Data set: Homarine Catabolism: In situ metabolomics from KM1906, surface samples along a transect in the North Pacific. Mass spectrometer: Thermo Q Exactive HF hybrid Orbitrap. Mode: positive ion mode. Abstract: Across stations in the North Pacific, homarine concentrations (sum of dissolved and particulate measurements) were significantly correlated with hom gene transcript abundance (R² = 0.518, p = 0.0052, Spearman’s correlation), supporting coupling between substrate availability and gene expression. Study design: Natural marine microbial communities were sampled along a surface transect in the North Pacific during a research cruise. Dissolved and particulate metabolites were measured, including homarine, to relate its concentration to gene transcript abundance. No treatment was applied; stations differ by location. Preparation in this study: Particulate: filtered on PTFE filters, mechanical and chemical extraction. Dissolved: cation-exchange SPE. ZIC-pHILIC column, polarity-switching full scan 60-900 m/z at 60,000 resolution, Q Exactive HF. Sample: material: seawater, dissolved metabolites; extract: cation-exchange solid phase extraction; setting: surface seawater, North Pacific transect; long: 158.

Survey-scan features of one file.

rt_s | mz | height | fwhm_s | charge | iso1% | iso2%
714 | 150.014 | 1.0e5 | 14 | - | - | -
716 | 76.040 | 2.5e5 | 13 | - | - | -
716 | 98.072 | 1.9e5 | 46 | - | - | -
716 | 137.984 | 1.2e5 | 26 | - | - | -
717 | 100.113 | 1.2e5 | 30 | - | - | -
725 | 148.061 | 3.5e5 | 13 | 1 | 8 | -
727 | 139.018 | 5.8e5 | 288 | - | - | -
727 | 88.076 | 2.6e5 | 16 | - | - | -
727 | 137.984 | 1.4e5 | 35 | - | - | -
731 | 176.103 | 1.9e5 | 15 | 1 | 8 | -
731 | 198.085 | 1.2e5 | 15 | - | - | -
731 | 96.958 | 8.6e4 | 87 | - | - | -
733 | 159.077 | 1.2e5 | 15 | - | - | -
733 | 234.918 | 1.1e5 | 47 | - | - | -
733 | 168.946 | 1.1e5 | 163 | - | - | -
735 | 202.922 | 1.4e5 | 79 | - | - | -
744 | 211.042 | 1.6e5 | 20 | - | - | -
744 | 483.111 | 1.2e5 | 16 | - | - | -
746 | 399.128 | 3.0e5 | 16 | - | - | -
746 | 88.076 | 2.7e5 | 21 | - | - | -
746 | 461.129 | 2.2e5 | 16 | - | - | -
746 | 434.138 | 1.1e5 | 13 | - | - | -
750 | 377.146 | 4.1e6 | 17 | 1 | 1 | 2
750 | 372.191 | 1.9e6 | 15 | 1 | 1 | 2
750 | 376.143 | 5.3e5 | 17 | - | - | -
750 | 731.304 | 1.5e5 | 11 | - | - | -
750 | 371.187 | 2.3e5 | 15 | - | - | -
750 | 393.120 | 1.2e5 | 16 | - | - | -
752 | 130.159 | 2.0e5 | 145 | - | - | -
753 | 521.181 | 1.2e5 | 11 | - | - | -
754 | 111.092 | 1.9e5 | 85 | - | - | -
757 | 189.005 | 3.2e5 | 14 | 1 | 5 | -
757 | 112.062 | 1.2e5 | 19 | - | - | -
758 | 167.023 | 4.4e5 | 13 | 1 | 5 | -
758 | 119.069 | 1.5e5 | 34 | - | - | -
759 | 228.998 | 9.3e4 | 16 | - | - | -
765 | 216.995 | 3.7e5 | 14 | - | - | -
765 | 173.031 | 4.1e5 | 14 | 1 | 4 | 5
765 | 195.013 | 1.6e5 | 14 | - | - | -
765 | 238.977 | 1.4e5 | 13 | - | - | -
